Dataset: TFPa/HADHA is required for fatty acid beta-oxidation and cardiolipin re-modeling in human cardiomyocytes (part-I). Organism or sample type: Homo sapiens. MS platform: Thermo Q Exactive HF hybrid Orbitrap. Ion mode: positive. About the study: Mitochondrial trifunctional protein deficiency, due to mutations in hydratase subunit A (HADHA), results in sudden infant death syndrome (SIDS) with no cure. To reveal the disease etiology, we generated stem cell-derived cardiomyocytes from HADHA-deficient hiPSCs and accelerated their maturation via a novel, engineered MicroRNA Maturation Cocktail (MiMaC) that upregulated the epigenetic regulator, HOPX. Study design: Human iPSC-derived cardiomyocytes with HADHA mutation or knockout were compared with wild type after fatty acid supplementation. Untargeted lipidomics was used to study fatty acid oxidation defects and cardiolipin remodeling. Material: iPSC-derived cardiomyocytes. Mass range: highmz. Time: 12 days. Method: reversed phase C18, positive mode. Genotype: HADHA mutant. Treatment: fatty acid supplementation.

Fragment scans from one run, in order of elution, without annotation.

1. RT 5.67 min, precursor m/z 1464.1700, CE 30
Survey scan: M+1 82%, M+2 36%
1464.1733(65)
744.5903(60)
720.5901(181)
604.5406(15)
198.0888(11)
185.0763(12)
184.0734(999)
125.0000(41)
104.1070(16)
86.0965(82)

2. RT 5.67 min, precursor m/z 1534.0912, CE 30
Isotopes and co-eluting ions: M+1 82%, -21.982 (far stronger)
814.6074(13)
790.5341(218)
766.5454(198)
755.4230(12)
747.4974(17)
744.5713(17)
723.4944(16)
722.5917(18)
721.5886(51)
720.5892(20)
707.4912(48)
649.5127(105)
625.5153(56)
605.5535(17)
603.5350(440)
341.3086(12)
304.1984(29)
265.2525(13)
198.0898(12)
186.0786(23)
185.0772(95)
184.0733(999)
164.0080(92)
146.9819(19)
135.1167(17)
124.9998(52)
123.1160(12)
121.1010(37)
120.9663(110)
109.1014(18)
104.1072(14)
97.1016(12)
95.0855(43)
86.0964(110)
81.0700(39)
71.0730(12)

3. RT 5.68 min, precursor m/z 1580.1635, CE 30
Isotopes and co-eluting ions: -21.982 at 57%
836.6076(21)
812.6202(143)
794.5944(11)
786.5988(21)
744.5950(15)
184.0733(999)
124.9998(50)
86.0965(97)

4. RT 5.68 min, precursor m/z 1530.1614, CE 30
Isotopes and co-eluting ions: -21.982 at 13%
1530.1825(30)
812.6169(11)
786.6007(71)
744.5854(47)
304.2050(15)
198.0891(14)
185.0761(11)
184.0733(999)
124.9999(43)
104.1069(10)
86.0964(89)

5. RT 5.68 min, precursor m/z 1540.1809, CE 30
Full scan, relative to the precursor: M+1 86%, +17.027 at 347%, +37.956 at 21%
1540.1995(38)
796.6198(78)
795.6064(34)
794.5955(12)
746.5976(20)
745.5905(27)
744.5911(45)
655.5598(17)
654.5597(27)
653.5516(16)
604.5400(21)
603.5342(21)
198.0887(12)
186.0776(13)
185.0767(69)
184.0734(999)
124.9998(56)
104.1069(13)
86.0964(105)

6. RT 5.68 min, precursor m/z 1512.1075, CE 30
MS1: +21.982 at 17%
744.5906(168)
712.4666(13)
627.5344(388)
603.5343(408)
577.5193(10)
375.0978(10)
341.3059(100)
304.2273(28)
304.1869(17)
247.2430(11)
203.1786(14)
184.0734(999)
135.1164(13)
124.9996(50)
123.1169(14)
121.1010(29)
119.0855(16)
109.1011(38)
97.1010(32)
95.0857(78)
93.0700(14)
91.0540(20)
86.0964(91)
85.1011(32)
83.0855(43)
81.0700(61)
79.0541(14)
71.0855(33)

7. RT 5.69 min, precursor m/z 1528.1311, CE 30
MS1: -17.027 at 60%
794.5829(22)
760.5794(108)
712.7493(28)
304.1982(93)
185.0777(32)
184.0735(999)
172.8721(17)
124.9998(76)
105.9725(19)
89.1225(17)
86.0965(84)
80.9764(19)

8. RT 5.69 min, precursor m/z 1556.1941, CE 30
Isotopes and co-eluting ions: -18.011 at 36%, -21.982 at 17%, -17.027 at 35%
1556.1984(47)
812.6163(103)
744.5900(66)
198.0884(10)
184.0734(999)
124.9999(63)
104.1070(15)
98.9842(13)
86.0965(124)
71.0731(12)

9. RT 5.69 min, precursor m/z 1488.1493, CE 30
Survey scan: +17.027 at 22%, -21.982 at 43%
744.5900(149)
720.5877(17)
603.5343(131)
184.0734(999)
125.0000(47)
104.1071(13)
95.0854(13)
86.0965(97)

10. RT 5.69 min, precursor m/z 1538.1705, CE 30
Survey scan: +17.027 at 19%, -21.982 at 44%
1538.1879(32)
794.6055(111)
744.5909(102)
653.5509(28)
628.5414(12)
627.5396(11)
603.5342(25)
304.2058(10)
198.0893(11)
184.0734(999)
124.9999(54)
104.1070(13)
86.0965(94)

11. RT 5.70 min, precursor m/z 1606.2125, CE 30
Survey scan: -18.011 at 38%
1606.2161(58)
812.6145(116)
794.6054(103)
198.0893(11)
184.0734(999)
124.9999(59)
104.1068(12)
98.9843(14)
86.0965(108)

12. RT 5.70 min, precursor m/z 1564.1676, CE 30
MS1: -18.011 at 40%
812.6165(157)
794.5981(10)
770.6019(13)
304.2115(17)
184.0734(999)
125.0000(45)
104.1067(15)
86.0965(88)

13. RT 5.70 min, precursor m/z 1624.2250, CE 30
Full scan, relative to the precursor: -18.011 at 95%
1624.2291(55)
812.6170(218)
198.0887(11)
184.0734(999)
124.9999(57)
104.1068(13)
86.0965(116)

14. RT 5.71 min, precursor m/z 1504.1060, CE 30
760.5805(34)
752.5580(93)
611.5401(121)
512.3143(26)
389.3049(999)
364.2609(362)
363.2886(12)
304.1935(13)
279.2682(72)
266.2844(116)
203.1797(11)
184.0733(417)
161.1326(11)
147.1166(12)
145.1011(26)
135.1167(53)
133.1012(36)
131.0855(29)
125.0001(23)
123.1165(12)
121.1014(91)
119.0856(66)
117.0701(21)
109.1012(63)
107.0856(80)
105.0701(75)
97.1013(25)
97.0650(31)
95.0854(125)
95.0492(13)
93.0699(123)
91.0542(84)
86.0965(53)
83.0857(44)
81.0699(146)
79.0543(107)

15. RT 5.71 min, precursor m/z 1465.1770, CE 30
1465.1776(57)
745.5952(34)
744.5908(29)
721.5930(87)
720.5900(91)
304.2166(16)
185.0768(64)
184.0734(999)
124.9998(44)
104.1069(13)
86.0964(86)

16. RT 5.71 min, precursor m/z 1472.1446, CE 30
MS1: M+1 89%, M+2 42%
746.6037(11)
720.5909(190)
604.5351(11)
578.5221(10)
304.2124(16)
184.0734(999)
125.0000(32)
86.0965(71)

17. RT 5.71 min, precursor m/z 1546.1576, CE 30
794.6052(222)
653.5526(45)
389.3058(20)
304.1995(13)
184.0734(999)
124.9998(40)
86.0964(80)

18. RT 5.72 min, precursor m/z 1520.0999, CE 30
794.6025(12)
775.5981(15)
774.6000(56)
768.5682(32)
746.6048(75)
744.5820(15)
627.5338(357)
611.5388(14)
603.5353(76)
389.3048(197)
385.2747(33)
364.2607(78)
341.3052(86)
304.2221(26)
279.2688(13)
266.2855(12)
185.0760(35)
184.0734(999)
124.9998(48)
123.1164(11)
121.1012(31)
119.0858(29)
109.1012(36)
107.0854(13)
105.0701(13)
104.1068(14)
97.1013(12)
95.0855(50)
93.0698(38)
91.0543(23)
86.0965(95)
85.1010(13)
83.0854(24)
81.0699(57)
79.0543(28)

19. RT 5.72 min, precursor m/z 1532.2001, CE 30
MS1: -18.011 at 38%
1532.1979(65)
812.6163(65)
746.6047(11)
720.5897(128)
198.0890(16)
184.0734(999)
124.9997(49)
104.1068(16)
98.9842(13)
86.0964(110)
71.0730(11)

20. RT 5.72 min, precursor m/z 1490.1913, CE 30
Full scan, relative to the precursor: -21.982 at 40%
1490.1876(46)
746.6054(125)
744.5881(42)
720.5856(16)
604.5411(22)
603.5334(18)
184.0734(999)
125.0000(45)
86.0964(100)

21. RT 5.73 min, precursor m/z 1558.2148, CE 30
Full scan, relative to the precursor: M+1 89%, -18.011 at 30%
1558.2118(61)
813.6181(11)
812.6155(63)
746.6050(107)
198.0887(15)
185.0766(16)
184.0733(999)
124.9998(55)
104.1069(16)
86.0964(102)
71.0730(10)

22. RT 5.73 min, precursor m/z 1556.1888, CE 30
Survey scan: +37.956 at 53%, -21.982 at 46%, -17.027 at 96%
1556.2087(47)
812.6165(160)
744.5903(60)
304.2130(19)
184.0734(999)
124.9998(42)
86.0964(85)

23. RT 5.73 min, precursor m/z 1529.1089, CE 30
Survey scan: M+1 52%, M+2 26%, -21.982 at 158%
777.5693(59)
776.6046(41)
712.4608(67)
651.7989(43)
612.5386(41)
393.2931(116)
392.2926(453)
390.3092(311)
389.3047(639)
386.2760(299)
385.2740(842)
371.0456(37)
364.2621(301)
325.7528(38)
304.2252(153)
294.3165(75)
266.2838(50)
185.0771(73)
184.0734(999)
147.1173(44)
135.1168(47)
133.1010(43)
131.0857(76)
124.9993(37)
121.1014(79)
119.0858(124)
107.0856(133)
105.0696(154)
97.0646(46)
95.0857(245)
93.0701(240)
91.0544(189)
86.0963(57)
83.0854(64)
81.0701(251)
79.0543(197)

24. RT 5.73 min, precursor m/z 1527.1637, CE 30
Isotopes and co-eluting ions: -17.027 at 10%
775.6014(149)
774.6031(144)
732.4966(36)
731.5002(19)
389.3053(43)
304.2190(38)
185.0770(72)
184.0734(999)
164.0094(30)
125.0001(40)
120.9662(34)
86.0965(80)

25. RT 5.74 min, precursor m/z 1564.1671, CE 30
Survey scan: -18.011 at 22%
812.6163(224)
184.0734(999)
124.9999(46)
86.0965(90)

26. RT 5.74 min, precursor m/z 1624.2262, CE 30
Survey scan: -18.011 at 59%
813.6207(103)
812.6154(97)
304.2033(11)
198.0899(14)
185.0769(60)
184.0735(999)
124.9999(68)
104.1068(12)
98.9843(13)
86.0965(115)
71.0729(12)

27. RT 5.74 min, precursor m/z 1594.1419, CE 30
753.5530(55)
752.5536(51)
712.6200(19)
658.5876(116)
657.5791(115)
612.5410(115)
611.5394(101)
512.3120(20)
390.3085(360)
389.3507(22)
389.3052(999)
389.2468(28)
365.2651(109)
364.2610(401)
304.1928(56)
279.2690(65)
267.2883(16)
266.2839(79)
184.0736(158)
135.1170(26)
133.1013(25)
131.0855(16)
123.1161(19)
121.1012(78)
119.0855(58)
109.1011(54)
107.0854(78)
105.0700(26)
97.1010(18)
97.0649(19)
95.0856(148)
93.0698(98)
91.0542(85)
83.0855(29)
81.0699(143)
79.0543(90)

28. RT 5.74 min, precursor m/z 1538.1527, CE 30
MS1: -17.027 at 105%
812.6166(119)
794.6035(33)
786.6008(45)
304.2064(24)
184.0734(999)
124.9998(37)
86.0965(83)

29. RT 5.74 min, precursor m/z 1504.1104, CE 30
752.5573(68)
734.5446(15)
611.5399(131)
512.3086(27)
389.3050(999)
364.2612(353)
304.2245(15)
279.2682(67)
266.2843(82)
203.1792(12)
184.0741(24)
149.1334(11)
147.1169(14)
145.1008(14)
135.1167(34)
133.1010(32)
131.0853(23)
123.1166(11)
121.1012(61)
119.0857(43)
117.0695(13)
109.1012(41)
107.0857(54)
105.0700(50)
97.1012(23)
97.0647(21)
95.0856(89)
93.0700(73)
91.0544(61)
83.0857(31)
81.0699(96)
79.0543(50)

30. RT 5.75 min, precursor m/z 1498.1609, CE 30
746.6056(206)
605.5421(18)
604.5376(41)
603.5351(29)
390.3074(19)
389.3056(24)
364.2613(11)
184.0734(999)
124.9999(39)
104.1072(11)
86.0965(69)
81.0699(11)

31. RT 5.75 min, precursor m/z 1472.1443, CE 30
746.6068(142)
720.5911(94)
605.5391(13)
603.5353(11)
304.2267(30)
184.0734(999)
125.0002(15)
104.1072(10)
86.0964(49)

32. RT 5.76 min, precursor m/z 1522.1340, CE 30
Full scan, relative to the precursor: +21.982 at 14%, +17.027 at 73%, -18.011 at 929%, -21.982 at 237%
770.6074(115)
746.6058(37)
713.0589(12)
629.5498(177)
628.5356(41)
627.5318(28)
603.5372(52)
389.3057(126)
364.2619(43)
304.2146(30)
185.0769(27)
184.0734(999)
133.1013(11)
125.0003(43)
121.1008(26)
109.1013(28)
107.0856(13)
97.1011(19)
95.0857(50)
93.0700(25)
91.0544(22)
86.0965(101)
83.0856(21)
81.0700(44)
79.0542(24)

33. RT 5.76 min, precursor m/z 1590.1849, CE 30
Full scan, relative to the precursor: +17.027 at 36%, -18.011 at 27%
838.6294(87)
812.6203(44)
304.2239(14)
184.0734(999)
124.9999(48)
86.0965(101)

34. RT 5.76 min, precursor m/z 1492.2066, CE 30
1492.2054(47)
746.6058(149)
198.0887(17)
184.0734(999)
125.0000(52)
104.1070(21)
86.0965(100)

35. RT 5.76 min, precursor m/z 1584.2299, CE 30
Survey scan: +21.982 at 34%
1584.2286(42)
838.6340(54)
746.6038(81)
198.0886(16)
185.0768(17)
184.0734(999)
125.0000(56)
104.1075(21)
98.9843(15)
86.0965(112)
71.0729(13)

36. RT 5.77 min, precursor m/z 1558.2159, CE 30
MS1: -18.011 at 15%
1558.2122(53)
812.6158(52)
746.6061(93)
198.0890(16)
184.0734(999)
125.0000(55)
104.1069(18)
86.0964(97)
71.0731(12)

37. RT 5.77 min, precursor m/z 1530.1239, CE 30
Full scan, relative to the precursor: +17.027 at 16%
778.5634(41)
752.5581(29)
637.5548(65)
611.5384(58)
390.2758(223)
389.3482(20)
389.3050(999)
364.2609(160)
363.2878(22)
358.3095(22)
304.1948(23)
292.3003(43)
279.2682(32)
266.2848(56)
184.0735(203)
161.1324(26)
149.1322(23)
147.1169(34)
145.1010(24)
135.1171(54)
133.1012(50)
131.0854(30)
123.1166(26)
121.1012(69)
119.0855(54)
109.1014(63)
107.0855(65)
105.0699(64)
97.1012(25)
97.0649(31)
95.0857(120)
93.0699(109)
91.0542(77)
83.0854(37)
81.0699(150)
79.0542(97)

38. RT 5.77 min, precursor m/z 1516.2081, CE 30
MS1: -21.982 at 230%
771.6138(35)
770.6031(35)
747.6130(72)
746.6039(82)
304.2169(30)
198.0891(24)
185.0771(64)
184.0734(999)
124.9999(48)
86.0964(99)

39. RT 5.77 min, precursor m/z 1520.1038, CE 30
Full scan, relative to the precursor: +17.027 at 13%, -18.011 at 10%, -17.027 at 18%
774.5799(16)
768.5930(182)
748.6086(17)
746.6057(69)
710.8312(24)
709.5121(79)
627.5330(296)
611.5414(22)
526.8327(21)
389.3025(180)
364.2614(40)
341.3050(83)
304.2204(68)
285.9485(17)
203.1803(17)
186.7638(17)
185.0764(60)
184.0735(999)
175.2097(18)
163.5663(17)
153.1591(19)
149.1333(17)
146.9818(30)
133.1019(21)
125.0002(66)
115.7563(18)
97.1014(29)
95.0858(27)
93.0697(22)
91.0540(20)
86.0964(145)
85.1014(23)
83.0855(23)
81.0700(22)
79.0540(19)
71.0855(35)

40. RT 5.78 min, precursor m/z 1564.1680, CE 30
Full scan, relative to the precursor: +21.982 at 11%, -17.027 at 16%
838.6306(16)
812.6163(215)
304.2269(14)
184.0733(999)
125.0000(51)
86.0965(99)
